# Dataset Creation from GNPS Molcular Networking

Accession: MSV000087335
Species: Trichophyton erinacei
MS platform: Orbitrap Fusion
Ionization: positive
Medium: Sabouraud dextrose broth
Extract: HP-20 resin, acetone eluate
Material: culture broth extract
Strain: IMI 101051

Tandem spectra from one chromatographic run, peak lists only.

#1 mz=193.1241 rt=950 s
70.028 (145)
105.037 (306)
107.114 (225)
119.121 (116)
133.166 (144)
152.063 (122)
164.110 (116)
165.083 (181)
166.073 (224)
175.124 (999)

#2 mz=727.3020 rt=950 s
445.208 (132)
539.308 (250)
598.323 (999)
599.289 (426)
610.240 (331)
699.165 (139)
700.242 (205)
708.303 (416)
709.307 (290)
710.298 (178)

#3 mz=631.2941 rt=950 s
447.208 (239)
484.235 (156)
517.170 (166)
518.220 (573)
586.236 (196)
587.271 (679)
588.208 (174)
602.294 (219)
603.345 (999)
613.352 (193)

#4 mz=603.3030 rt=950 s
400.244 (59)
439.191 (108)
472.413 (55)
473.224 (61)
515.332 (100)
518.300 (103)
558.229 (125)
559.379 (55)
586.286 (999)
587.290 (209)

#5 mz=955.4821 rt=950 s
601.287 (112)
714.371 (129)
824.443 (113)
827.438 (183)
842.394 (289)
843.450 (97)
927.461 (296)
928.473 (137)
937.480 (999)
938.483 (340)

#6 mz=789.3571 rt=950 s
431.158 (46)
488.141 (61)
489.194 (27)
499.255 (30)
556.229 (27)
573.324 (277)
574.255 (94)
583.288 (34)
601.306 (999)
602.255 (211)

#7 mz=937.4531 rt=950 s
449.195 (288)
506.266 (818)
507.204 (298)
619.310 (592)
824.453 (470)
866.464 (313)
909.508 (609)
910.416 (281)
919.367 (999)
920.476 (482)

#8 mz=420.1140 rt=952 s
247.049 (46)
263.026 (24)
291.114 (999)
292.056 (188)
309.069 (27)
374.088 (258)
375.119 (66)
392.135 (28)
402.150 (69)
403.096 (22)

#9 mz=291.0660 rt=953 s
247.113 (284)
248.060 (27)
263.083 (999)
263.931 (46)
281.085 (237)
282.127 (11)

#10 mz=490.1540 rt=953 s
309.124 (263)
327.117 (133)
442.087 (999)
443.085 (283)
444.112 (336)
445.119 (67)
454.192 (65)
471.440 (115)
472.165 (493)
473.143 (159)

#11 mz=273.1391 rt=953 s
162.083 (38)
188.085 (290)
202.083 (43)
205.096 (999)
206.099 (152)
217.071 (339)
218.052 (53)
231.086 (43)
255.110 (278)
256.058 (50)

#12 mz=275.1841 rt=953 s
148.075 (527)
162.038 (332)
176.090 (999)
191.118 (249)
204.102 (259)
205.116 (249)
206.099 (300)
207.085 (423)
219.150 (239)
247.159 (513)

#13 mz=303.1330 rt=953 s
256.200 (32)
257.063 (37)
258.155 (26)
260.171 (59)
274.144 (167)
275.187 (999)
275.979 (140)
284.147 (50)
285.112 (82)
286.105 (30)

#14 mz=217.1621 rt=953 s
69.977 (139)
120.051 (119)
149.102 (527)
161.062 (999)
162.060 (48)
172.151 (452)
173.075 (45)
175.001 (57)
188.103 (46)
189.072 (86)

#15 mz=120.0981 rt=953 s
93.107 (999)
103.294 (449)
105.001 (111)
115.015 (163)

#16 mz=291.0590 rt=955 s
247.064 (144)
248.027 (19)
263.091 (999)
263.754 (93)
281.110 (247)

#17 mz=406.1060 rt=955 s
247.123 (205)
248.112 (34)
291.095 (999)
292.080 (202)
309.073 (27)
360.174 (30)
377.190 (33)
378.139 (47)
387.167 (33)
388.108 (51)

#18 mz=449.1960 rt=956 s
171.124 (262)
177.082 (124)
279.187 (818)
280.249 (108)
318.137 (999)
319.089 (303)
336.241 (132)
403.214 (176)
431.292 (139)
432.227 (135)

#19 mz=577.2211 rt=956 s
299.098 (194)
418.116 (134)
446.172 (940)
447.145 (245)
447.851 (73)
449.211 (999)
450.202 (191)
558.150 (55)
559.338 (336)
560.250 (151)

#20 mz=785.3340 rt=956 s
700.261 (182)
740.249 (194)
748.416 (161)
749.285 (228)
756.166 (195)
757.439 (211)
758.431 (267)
766.238 (496)
767.353 (999)
768.357 (293)

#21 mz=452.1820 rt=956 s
309.200 (526)
337.113 (999)
404.157 (145)
406.266 (164)
407.166 (199)
423.270 (243)
424.239 (532)
433.230 (419)
434.185 (768)
435.224 (170)

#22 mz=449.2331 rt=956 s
171.085 (217)
273.079 (82)
279.156 (877)
280.150 (90)
318.135 (999)
319.053 (174)
336.254 (120)
346.213 (38)
403.355 (99)
431.241 (161)

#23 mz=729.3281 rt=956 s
488.316 (63)
559.239 (55)
598.272 (41)
601.283 (135)
616.304 (56)
684.339 (48)
701.353 (193)
702.349 (53)
711.290 (999)
712.318 (313)

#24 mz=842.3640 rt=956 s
564.297 (175)
729.235 (224)
744.250 (145)
806.250 (165)
807.246 (174)
814.541 (308)
815.622 (152)
823.215 (476)
824.371 (999)
825.337 (499)

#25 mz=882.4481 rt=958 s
488.252 (43)
571.304 (46)
573.303 (116)
599.300 (132)
601.306 (193)
712.338 (283)
769.341 (999)
770.361 (80)
854.456 (439)
855.490 (54)

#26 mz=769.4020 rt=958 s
452.198 (194)
460.257 (219)
488.224 (611)
489.093 (165)
571.296 (455)
572.322 (175)
599.262 (623)
600.198 (250)
712.332 (999)
713.323 (348)

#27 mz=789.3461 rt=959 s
318.132 (31)
403.140 (33)
431.207 (50)
488.225 (89)
489.168 (31)
573.246 (375)
574.305 (127)
583.331 (67)
601.285 (999)
602.285 (272)

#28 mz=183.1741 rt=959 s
70.017 (56)
86.020 (22)
127.118 (152)
138.144 (920)
139.092 (75)
154.095 (13)
155.109 (999)
156.057 (78)
165.040 (23)
165.946 (13)

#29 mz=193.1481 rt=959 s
69.999 (171)
105.119 (403)
107.085 (301)
119.138 (123)
133.144 (113)
138.047 (98)
152.021 (140)
165.092 (223)
166.119 (177)
175.152 (999)

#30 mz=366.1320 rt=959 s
237.036 (999)
237.998 (136)
253.037 (87)
255.098 (186)
337.202 (105)
338.157 (389)
339.134 (85)
347.164 (146)
348.214 (166)
349.114 (76)

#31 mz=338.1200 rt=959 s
225.117 (158)
237.150 (999)
237.989 (133)
253.112 (262)
254.063 (841)
255.049 (947)
291.146 (132)
292.232 (101)
320.055 (258)
320.952 (123)

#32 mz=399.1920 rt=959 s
278.161 (173)
285.217 (118)
352.188 (216)
353.133 (871)
354.088 (179)
370.190 (241)
371.199 (999)
372.264 (232)
380.179 (180)
381.172 (671)

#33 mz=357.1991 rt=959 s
226.135 (179)
240.109 (56)
254.142 (958)
255.146 (223)
282.186 (999)
283.128 (205)
311.104 (203)
329.169 (281)
330.062 (73)
339.177 (215)

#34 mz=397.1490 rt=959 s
269.000 (180)
351.151 (260)
352.070 (261)
353.218 (201)
355.048 (126)
369.129 (975)
370.243 (273)
379.237 (999)
380.191 (554)
381.051 (141)

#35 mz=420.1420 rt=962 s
247.085 (41)
291.057 (999)
292.040 (223)
374.080 (257)
375.134 (109)
391.150 (38)
392.123 (90)
401.207 (64)
402.156 (176)
403.182 (73)

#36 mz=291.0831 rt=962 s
247.110 (221)
248.033 (35)
262.047 (12)
263.111 (999)
264.049 (83)
281.121 (250)
282.130 (16)

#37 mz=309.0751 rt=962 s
193.205 (12)
251.065 (25)
262.044 (12)
262.996 (16)
265.981 (10)
280.186 (59)
281.035 (34)
290.280 (32)
291.053 (999)
292.097 (228)

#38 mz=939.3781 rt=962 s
641.348 (277)
655.253 (301)
698.302 (270)
723.329 (999)
724.341 (498)
769.288 (243)
811.304 (647)
882.340 (962)
883.311 (393)
921.367 (381)

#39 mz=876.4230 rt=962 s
593.231 (267)
595.283 (339)
706.356 (644)
707.335 (285)
723.318 (215)
749.285 (175)
763.365 (999)
764.392 (380)
791.356 (663)
792.320 (194)

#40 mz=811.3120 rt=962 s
527.260 (199)
595.255 (999)
596.214 (523)
641.308 (471)
698.381 (550)
736.242 (212)
754.290 (816)
755.338 (394)
767.355 (195)
793.298 (234)

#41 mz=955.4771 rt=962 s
714.359 (111)
740.361 (96)
824.415 (107)
827.490 (118)
842.443 (239)
910.487 (113)
927.473 (329)
928.485 (115)
937.449 (999)
938.451 (332)

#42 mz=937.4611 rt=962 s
506.221 (423)
609.297 (440)
637.314 (354)
750.343 (430)
807.390 (461)
824.465 (680)
852.394 (468)
909.465 (749)
919.470 (999)
920.392 (571)

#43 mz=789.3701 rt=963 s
318.087 (29)
403.120 (24)
431.132 (29)
488.212 (47)
489.212 (26)
556.370 (26)
573.292 (293)
574.280 (92)
601.327 (999)
602.357 (279)

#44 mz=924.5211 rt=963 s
488.240 (49)
573.318 (71)
601.298 (127)
613.346 (77)
641.326 (213)
754.412 (285)
811.425 (999)
812.513 (140)
896.473 (288)
897.501 (55)

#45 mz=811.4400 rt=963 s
324.238 (189)
460.249 (269)
488.256 (562)
494.297 (250)
613.339 (481)
614.320 (152)
641.331 (924)
642.334 (298)
754.370 (999)
755.412 (388)

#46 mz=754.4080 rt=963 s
318.152 (68)
324.196 (68)
403.187 (66)
431.171 (91)
494.243 (60)
613.352 (193)
614.315 (90)
641.357 (999)
642.354 (308)
726.382 (122)

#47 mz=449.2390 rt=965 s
171.088 (197)
205.052 (46)
279.135 (864)
280.108 (177)
290.078 (71)
318.125 (999)
319.067 (150)
336.195 (155)
403.174 (182)
431.198 (184)

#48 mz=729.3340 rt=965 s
375.042 (31)
412.319 (30)
559.312 (31)
598.344 (35)
601.241 (83)
616.276 (68)
701.304 (253)
702.344 (95)
711.307 (999)
712.353 (397)

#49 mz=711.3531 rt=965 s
393.191 (246)
490.168 (143)
510.321 (253)
511.232 (151)
583.183 (134)
598.219 (374)
683.319 (388)
684.320 (230)
693.301 (999)
694.300 (344)

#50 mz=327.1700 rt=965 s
214.093 (248)
215.084 (41)
216.021 (31)
232.113 (50)
242.099 (999)
242.965 (179)
260.041 (176)
260.968 (49)
271.115 (48)
309.136 (136)

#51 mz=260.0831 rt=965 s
214.000 (20)
232.127 (26)
233.145 (46)
242.043 (999)
243.099 (121)
254.910 (15)

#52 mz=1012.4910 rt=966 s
797.464 (47)
824.461 (48)
842.514 (47)
881.406 (78)
884.385 (67)
899.444 (123)
984.483 (155)
985.437 (50)
994.474 (999)
995.470 (420)

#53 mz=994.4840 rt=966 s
476.284 (161)
547.232 (176)
676.375 (243)
866.440 (173)
881.392 (421)
882.442 (190)
966.516 (747)
967.542 (346)
976.483 (999)
977.532 (485)

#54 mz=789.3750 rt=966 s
403.281 (25)
431.181 (41)
488.218 (89)
573.268 (303)
574.313 (103)
583.220 (34)
601.284 (999)
602.270 (264)
603.045 (38)
771.329 (26)

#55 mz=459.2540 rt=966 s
227.090 (82)
267.173 (108)
285.196 (59)
295.123 (56)
313.217 (37)
340.127 (130)
362.236 (47)
374.160 (999)
375.100 (220)
442.168 (85)

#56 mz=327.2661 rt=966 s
109.101 (131)
127.089 (999)
167.008 (20)
180.924 (22)
242.911 (21)
299.095 (150)
300.001 (44)
308.981 (23)
310.109 (23)
325.390 (18)

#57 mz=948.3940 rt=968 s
650.170 (389)
817.380 (306)
833.964 (247)
908.099 (228)
919.303 (223)
920.197 (335)
927.983 (346)
929.411 (432)
930.342 (999)
931.269 (335)

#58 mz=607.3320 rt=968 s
409.209 (147)
413.275 (231)
464.128 (37)
479.097 (26)
480.269 (64)
490.127 (40)
495.008 (38)
508.282 (999)
509.317 (359)
590.282 (38)

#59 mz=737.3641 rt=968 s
437.182 (191)
467.260 (991)
468.260 (216)
482.166 (225)
550.317 (999)
652.257 (378)
663.312 (603)
664.264 (228)
719.355 (294)
720.341 (367)

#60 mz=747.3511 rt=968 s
632.455 (139)
634.240 (189)
649.269 (260)
650.363 (345)
678.163 (223)
702.283 (118)
719.388 (999)
720.425 (258)
729.334 (506)
730.221 (178)
